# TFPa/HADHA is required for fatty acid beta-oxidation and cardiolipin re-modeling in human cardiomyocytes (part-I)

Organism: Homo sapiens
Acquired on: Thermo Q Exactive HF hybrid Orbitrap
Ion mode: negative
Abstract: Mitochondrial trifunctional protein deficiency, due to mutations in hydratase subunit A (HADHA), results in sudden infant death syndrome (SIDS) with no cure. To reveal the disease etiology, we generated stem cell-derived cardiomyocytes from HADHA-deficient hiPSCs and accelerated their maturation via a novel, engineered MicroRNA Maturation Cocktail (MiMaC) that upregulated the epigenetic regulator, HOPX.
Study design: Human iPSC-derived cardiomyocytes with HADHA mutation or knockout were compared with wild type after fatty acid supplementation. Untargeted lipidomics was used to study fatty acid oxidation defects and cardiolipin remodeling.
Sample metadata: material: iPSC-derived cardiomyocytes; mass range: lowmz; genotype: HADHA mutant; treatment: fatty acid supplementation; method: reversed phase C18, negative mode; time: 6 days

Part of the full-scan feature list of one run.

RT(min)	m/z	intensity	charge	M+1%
8.22	389.291	1.3e5	-	-
8.22	212.065	8.3e5	-	-
8.22	212.134	5.1e5	-	-
8.22	212.059	3.9e5	-	-
8.22	394.289	1.3e5	-	-
8.23	369.159	1.2e5	-	-
8.25	329.191	1.6e5	-	-
8.25	139.006	6.7e5	-	-
8.25	465.327	1.3e5	-	-
8.25	451.311	1.3e5	-	-
8.26	215.900	1.5e5	-	-
8.26	171.066	1.2e5	-	-
8.27	121.040	1.8e5	-	-
8.27	212.927	1.8e5	-	-
8.27	211.227	1.8e5	-	-
8.28	135.035	1.9e5	-	-
8.28	167.036	1.3e5	-	-
8.29	136.891	3.3e5	-	-
8.30	223.028	8.8e5	-	-
8.30	493.500	4.5e5	1	33
8.30	240.059	3.3e5	-	-
8.30	241.056	3.0e5	-	-
8.30	297.047	1.8e5	-	-
8.30	135.894	1.7e5	-	-
8.30	166.040	1.6e5	-	-
8.30	224.028	1.5e5	-	-
8.30	143.070	1.3e5	-	-
8.30	263.950	1.6e5	-	-
8.33	122.035	1.9e5	-	-
8.33	270.975	1.7e5	-	-
8.33	160.973	1.6e5	-	-
8.34	394.263	6.9e5	1	24
8.34	220.020	1.8e5	-	-
8.34	822.616	1.6e5	1	58
8.34	370.244	1.6e5	-	-
8.34	508.350	1.5e5	-	-
8.34	276.992	1.3e5	-	-
8.35	116.920	1.4e5	-	-
8.36	212.019	8.3e5	-	-
8.36	243.953	1.3e5	-	-
8.37	112.984	7.1e5	-	-
8.37	212.052	1.6e5	-	-
8.37	284.991	1.6e5	-	-
8.37	245.068	1.4e5	-	-
8.38	212.128	7.1e5	-	-
8.38	102.931	1.8e5	-	-
8.38	116.971	1.7e5	-	-
8.38	749.496	1.6e5	2	99
8.39	212.087	9.8e5	-	-
8.39	146.965	8.7e5	-	-
8.39	481.331	1.8e5	-	-
8.39	143.990	1.2e5	-	-
8.40	119.946	2.6e5	-	-
8.40	158.938	1.5e5	-	-
8.40	209.004	1.5e5	-	-
8.41	134.893	5.6e5	-	-
8.41	698.472	1.7e5	-	-
8.41	750.499	1.5e5	-	-
8.44	136.891	3.6e5	-	-
8.44	736.488	3.5e5	2	99
8.44	114.935	2.5e5	-	-
8.44	698.974	2.0e5	-	-
8.44	369.159	1.5e5	-	-
8.45	212.129	6.1e5	-	-
8.45	605.447	2.1e5	1	56
8.46	212.097	1.6e5	-	-
8.48	120.056	4.0e5	-	-
8.48	135.035	1.8e5	-	-
8.48	239.095	1.6e5	-	-
8.48	294.180	1.5e5	-	-
8.49	212.131	8.1e5	1	12
8.49	212.926	1.8e5	-	-
8.49	211.228	1.5e5	-	-
8.50	113.060	1.3e5	-	-
8.51	464.331	6.6e5	-	-
8.51	619.462	3.7e5	1	54
8.51	777.593	2.4e5	-	-
8.51	465.326	1.6e5	-	-
8.52	316.104	4.1e5	-	-
8.52	150.001	1.3e5	-	-
8.53	434.339	3.0e5	-	-
8.53	577.415	2.3e5	1	36
8.53	345.138	2.1e5	-	-
8.53	279.233	2.0e5	-	-
8.53	155.070	1.8e5	-	-
8.53	256.083	1.6e5	-	-
8.54	819.641	4.1e5	1	61
8.54	805.625	2.8e5	1	69
8.54	473.283	2.2e5	-	-
8.54	383.175	2.2e5	1	16
8.54	114.935	2.1e5	-	-
8.54	778.596	1.4e5	1	33
8.54	212.100	1.2e5	-	-
8.54	298.130	3.3e5	-	-
8.54	763.578	1.8e5	1	62
8.54	339.233	1.4e5	-	-
8.54	891.680	1.2e5	-	-
8.55	132.056	3.1e5	-	-
8.55	493.359	2.4e5	-	-
8.55	339.200	2.0e5	-	-
8.55	212.052	1.6e5	-	-
8.55	215.899	1.5e5	-	-
8.55	171.066	1.3e5	-	-
8.55	241.108	1.2e5	-	-
8.56	212.134	6.4e5	-	-
8.56	255.073	2.0e5	-	-
8.56	212.056	2.6e5	-	-
8.56	208.353	1.6e5	-	-
8.57	114.935	1.7e5	-	-
8.59	121.040	2.2e5	-	-
8.59	102.931	1.6e5	-	-
8.59	135.894	1.5e5	-	-
8.59	403.307	1.4e5	-	-
8.60	737.496	1.0e6	2	92
8.60	212.924	1.2e5	-	-
8.61	211.229	1.7e5	-	-
8.62	212.017	8.1e5	-	-
8.62	417.322	1.8e5	-	-
8.62	212.132	7.8e5	-	-
8.62	212.014	3.9e5	-	-
8.62	116.920	1.5e5	-	-
8.63	263.950	1.3e5	-	-
8.64	165.040	1.0e6	-	-
8.64	507.515	8.5e5	1	35
8.64	223.028	5.1e5	-	-
8.64	241.056	1.5e5	-	-
8.64	194.988	1.4e5	-	-
8.64	753.549	1.3e5	-	-
8.65	115.919	9.4e5	-	-
8.65	101.933	5.5e5	1	5
8.65	240.059	2.3e5	-	-
8.68	212.020	7.8e5	-	-
8.68	211.229	1.6e5	-	-
8.68	253.217	1.2e5	-	-
8.69	116.927	8.7e5	-	-
8.69	119.946	3.2e5	-	-
8.69	116.971	2.3e5	-	-
8.69	276.992	1.9e5	-	-
8.69	220.020	1.8e5	-	-
8.69	370.244	1.7e5	-	-
8.69	243.953	1.5e5	-	-
8.69	694.673	1.4e5	-	-
8.70	291.007	1.3e5	-	-
8.70	129.975	1.2e5	-	-
8.71	102.931	1.7e5	-	-
8.71	508.350	1.6e5	1	24
8.71	822.615	1.5e5	-	-
8.71	111.019	1.4e5	-	-
8.71	112.984	8.3e5	-	-
8.71	212.129	7.5e5	-	-
8.71	750.504	2.6e5	2	93
8.71	117.927	1.3e5	-	-
8.72	211.227	2.4e5	-	-
8.72	212.927	2.3e5	-	-
8.72	122.035	1.9e5	-	-
8.73	119.024	2.2e5	-	-
8.73	121.943	1.3e5	-	-
8.74	116.927	7.1e5	-	-
8.74	143.990	1.6e5	-	-
8.74	699.983	1.6e5	-	-
8.75	132.056	2.9e5	-	-
8.75	395.266	1.6e5	-	-
8.75	128.004	1.5e5	-	-
8.76	481.331	1.7e5	-	-
8.76	245.068	1.5e5	-	-
8.77	212.052	1.3e5	-	-
8.78	115.919	7.8e5	-	-
8.78	297.244	1.6e5	-	-
8.79	134.894	8.5e5	-	-
8.79	118.003	1.7e5	-	-
8.79	263.950	1.5e5	-	-
8.79	136.891	2.7e5	-	-
8.79	294.180	1.5e5	-	-
8.80	132.019	4.6e5	-	-
8.80	712.488	3.9e5	2	101
8.80	819.641	3.3e5	1	77
8.80	493.360	2.8e5	-	-
8.80	806.628	1.9e5	1	48
8.80	171.102	1.6e5	-	-
8.80	620.465	1.2e5	-	-
8.81	909.699	2.5e5	-	-
8.81	359.154	2.3e5	-	-
8.81	891.681	1.6e5	1	77
8.81	877.666	1.2e5	1	79
8.82	212.059	3.7e5	-	-
8.82	255.073	1.8e5	-	-
8.83	212.133	7.2e5	1	11
8.83	212.020	7.0e5	-	-
8.83	910.702	2.0e5	1	18
8.83	339.233	1.8e5	-	-
8.83	605.447	1.2e5	-	-
8.84	805.625	2.6e5	-	-
8.84	420.323	2.5e5	-	-
8.84	619.462	2.3e5	-	-
8.84	383.175	2.2e5	-	-
8.84	777.594	2.0e5	1	65
8.84	465.326	1.9e5	-	-
8.84	345.137	1.9e5	-	-
8.84	763.578	1.7e5	-	-
8.84	239.095	1.3e5	-	-
